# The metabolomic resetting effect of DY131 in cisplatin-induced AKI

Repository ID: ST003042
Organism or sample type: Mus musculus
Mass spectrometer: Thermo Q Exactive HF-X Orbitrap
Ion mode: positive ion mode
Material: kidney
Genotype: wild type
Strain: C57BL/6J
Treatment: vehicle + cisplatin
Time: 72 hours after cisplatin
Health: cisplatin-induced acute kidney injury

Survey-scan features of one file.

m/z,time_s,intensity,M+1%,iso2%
105.1,362,6.8e4,-,-
233.9,362,3.0e4,-,-
238.2,362,1.9e4,-,-
407.2,362,1.8e4,-,-
344.2,363,3.2e5,-,-
128.1,363,2.4e5,-,-
141.1,363,2.3e5,-,-
95.1,363,6.9e4,-,-
96.0,363,6.4e4,-,-
140.1,363,6.0e4,-,-
432.2,363,2.0e4,-,-
107.1,363,1.4e4,-,-
198.1,364,3.7e5,-,-
157.1,364,1.9e5,-,-
137.1,364,1.6e5,-,-
125.1,364,1.2e5,-,-
218.1,364,7.6e4,-,-
290.2,364,6.9e4,-,-
288.2,364,5.5e4,-,-
335.1,364,3.2e4,-,-
242.1,364,3.1e4,-,-
356.0,364,2.4e4,-,-
298.1,364,2.1e4,-,-
304.1,364,2.0e4,-,-
332.0,364,1.7e4,-,-
103.1,364,4.0e5,-,-
229.2,364,3.7e5,-,-
360.2,364,2.8e5,-,-
87.1,364,2.4e5,-,-
316.2,364,1.1e5,-,-
92.0,364,9.1e4,-,-
226.2,364,8.7e4,-,-
289.2,364,7.8e4,-,-
223.0,364,5.5e4,-,-
194.2,364,5.3e4,-,-
108.1,364,4.5e4,-,-
209.2,364,4.1e4,-,-
337.1,364,2.8e4,-,-
270.1,364,2.7e4,-,-
203.1,365,2.1e5,-,-
